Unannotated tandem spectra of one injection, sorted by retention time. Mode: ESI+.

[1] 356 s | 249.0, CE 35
231.1 = 4 | 230.3 = 6 | 175.0 = 6 |
173.0 = 100 | 117.0 = 13 | 115.0 = 32 |
101.1 = 7

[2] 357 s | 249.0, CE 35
231.0 = 9 | 229.9 = 3 | 189.1 = 3 |
174.9 = 8 | 174.1 = 4 | 173.0 = 100 |
117.0 = 15 | 115.1 = 27 | 101.0 = 4

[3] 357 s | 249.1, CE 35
231.0 = 14 | 230.1 = 6 | 175.0 = 5 |
174.1 = 7 | 173.0 = 100 | 133.0 = 2 |
117.1 = 11 | 115.0 = 31 | 101.0 = 5

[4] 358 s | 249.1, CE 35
231.5 = 2 | 230.8 = 7 | 175.1 = 6 |
174.0 = 4 | 173.0 = 100 | 132.9 = 3 |
117.0 = 9 | 115.0 = 28 | 101.1 = 4

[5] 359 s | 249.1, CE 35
231.2 = 5 | 175.0 = 6 | 174.0 = 3 |
173.0 = 100 | 117.1 = 13 | 114.9 = 30 |
101.0 = 9

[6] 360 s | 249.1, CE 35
231.1 = 6 | 175.0 = 7 | 174.0 = 6 |
173.0 = 100 | 117.1 = 11 | 115.1 = 30 |
101.0 = 5

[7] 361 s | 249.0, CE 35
231.1 = 6 | 175.2 = 7 | 174.3 = 6 |
173.0 = 100 | 117.1 = 13 | 115.1 = 34 |
114.5 = 4 | 101.1 = 6

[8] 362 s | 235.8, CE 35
222.9 = 4 | 218.1 = 3 | 217.1 = 7 |
215.1 = 5 | 214.2 = 11 | 195.0 = 6 |
179.2 = 7 | 176.9 = 2 | 87.1 = 4 |
86.0 = 100

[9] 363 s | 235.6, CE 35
223.0 = 6 | 218.0 = 6 | 217.1 = 8 |
216.1 = 4 | 215.1 = 2 | 214.2 = 11 |
195.1 = 5 | 179.1 = 5 | 176.9 = 3 |
114.1 = 2 | 87.2 = 6 | 86.0 = 100

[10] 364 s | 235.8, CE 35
222.8 = 3 | 218.1 = 6 | 217.2 = 5 |
216.1 = 3 | 214.2 = 9 | 200.0 = 2 |
195.1 = 7 | 193.9 = 2 | 179.1 = 4 |
177.0 = 2 | 87.1 = 6 | 86.0 = 100

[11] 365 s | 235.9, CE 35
222.9 = 5 | 219.2 = 2 | 218.1 = 5 |
217.1 = 6 | 215.3 = 4 | 214.2 = 11 |
194.8 = 9 | 179.2 = 5 | 176.9 = 4 |
123.1 = 3 | 87.1 = 5 | 86.0 = 100

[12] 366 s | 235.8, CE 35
218.1 = 4 | 217.1 = 4 | 214.2 = 5 |
195.0 = 7 | 179.1 = 6 | 87.1 = 6 |
86.0 = 100

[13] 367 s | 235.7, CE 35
218.0 = 2 | 217.1 = 4 | 215.1 = 2 |
214.1 = 5 | 195.1 = 4 | 179.2 = 5 |
87.1 = 8 | 86.0 = 100

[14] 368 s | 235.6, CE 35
217.2 = 4 | 215.1 = 2 | 214.1 = 5 |
195.1 = 4 | 179.0 = 4 | 176.9 = 4 |
87.1 = 4 | 86.0 = 100

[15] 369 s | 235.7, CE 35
218.1 = 2 | 217.1 = 4 | 215.0 = 2 |
214.2 = 4 | 195.0 = 6 | 179.2 = 3 |
177.0 = 3 | 118.1 = 5 | 87.1 = 7 |
86.0 = 100

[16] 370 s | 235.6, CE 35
217.0 = 4 | 216.0 = 2 | 215.1 = 2 |
214.2 = 7 | 194.9 = 5 | 179.1 = 3 |
177.0 = 3 | 118.1 = 5 | 87.0 = 5 |
86.0 = 100

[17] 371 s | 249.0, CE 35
231.0 = 6 | 175.1 = 6 | 173.0 = 100 |
117.0 = 11 | 115.0 = 32 | 101.1 = 6

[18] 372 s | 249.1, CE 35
231.0 = 7 | 175.1 = 8 | 174.0 = 4 |
173.0 = 100 | 117.0 = 14 | 115.0 = 31 |
101.0 = 7

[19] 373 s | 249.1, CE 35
231.2 = 5 | 230.4 = 2 | 174.9 = 6 |
173.9 = 3 | 173.0 = 100 | 117.1 = 13 |
114.9 = 27 | 101.0 = 5

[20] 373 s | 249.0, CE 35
231.1 = 6 | 175.0 = 8 | 174.0 = 3 |
173.0 = 100 | 117.0 = 14 | 114.9 = 31 |
101.0 = 6

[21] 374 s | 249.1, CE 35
231.1 = 7 | 175.0 = 7 | 174.0 = 4 |
173.0 = 100 | 117.1 = 12 | 114.9 = 33 |
101.1 = 6

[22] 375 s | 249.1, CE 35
231.0 = 8 | 175.1 = 6 | 174.1 = 4 |
173.0 = 100 | 133.0 = 2 | 117.0 = 15 |
115.1 = 33 | 101.0 = 5

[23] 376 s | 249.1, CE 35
230.9 = 8 | 175.0 = 8 | 174.0 = 4 |
173.0 = 100 | 117.1 = 10 | 115.0 = 31 |
101.0 = 5

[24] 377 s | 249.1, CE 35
231.1 = 9 | 175.1 = 6 | 174.1 = 3 |
173.0 = 100 | 117.0 = 9 | 115.0 = 33 |
101.0 = 5

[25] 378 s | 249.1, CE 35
231.1 = 7 | 175.1 = 8 | 174.1 = 3 |
173.0 = 100 | 117.0 = 12 | 115.1 = 27 |
114.5 = 2 | 101.0 = 5

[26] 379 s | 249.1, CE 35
231.0 = 8 | 175.0 = 8 | 173.9 = 6 |
173.0 = 100 | 117.0 = 14 | 115.0 = 29 |
100.9 = 5

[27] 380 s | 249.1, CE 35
231.0 = 6 | 175.1 = 7 | 174.1 = 4 |
173.0 = 100 | 117.1 = 11 | 115.1 = 32 |
100.9 = 6

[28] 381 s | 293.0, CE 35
283.2 = 14 | 277.5 = 45 | 276.1 = 15 |
275.2 = 15 | 274.2 = 31 | 273.3 = 36 |
262.0 = 14 | 257.1 = 22 | 253.1 = 51 |
252.0 = 67 | 251.1 = 14 | 249.1 = 61 |
247.7 = 44 | 246.2 = 20 | 244.1 = 87 |
232.9 = 100 | 231.2 = 12 | 228.2 = 32 |
216.9 = 34 | 204.1 = 40 | 203.0 = 34 |
202.0 = 11 | 195.0 = 53 | 194.0 = 20 |
190.8 = 11 | 144.4 = 11 | 130.1 = 14 |
127.1 = 13

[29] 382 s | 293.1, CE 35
283.4 = 29 | 278.6 = 34 | 277.1 = 39 |
276.2 = 18 | 275.1 = 12 | 264.1 = 5 |
260.3 = 6 | 253.1 = 35 | 252.0 = 85 |
251.1 = 21 | 249.1 = 100 | 244.3 = 26 |
233.1 = 5 | 231.0 = 18 | 227.2 = 12 |
223.6 = 11 | 217.0 = 14 | 205.2 = 5 |
202.8 = 7 | 200.5 = 25 | 196.8 = 5 |
195.0 = 77 | 191.1 = 46 | 173.1 = 40 |
163.1 = 9 | 151.0 = 10 | 117.1 = 8 |
113.1 = 11

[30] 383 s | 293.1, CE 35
284.9 = 13 | 277.2 = 100 | 276.4 = 6 |
274.9 = 17 | 268.9 = 24 | 263.1 = 3 |
253.4 = 5 | 251.9 = 14 | 251.2 = 6 |
249.0 = 19 | 247.0 = 31 | 246.1 = 7 |
235.2 = 4 | 233.1 = 23 | 228.2 = 10 |
219.2 = 6 | 217.0 = 21 | 210.7 = 31 |
205.3 = 12 | 199.8 = 33 | 197.6 = 8 |
195.1 = 42 | 194.0 = 9 | 191.3 = 22 |
145.3 = 8 | 144.1 = 5

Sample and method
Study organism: Lotus japonicus
Instrument: LTQ-FT (Thermo Fisher Scientific)
This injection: organism: Lotus japonicus; ecotype: B-129; tissue: leaf
Study: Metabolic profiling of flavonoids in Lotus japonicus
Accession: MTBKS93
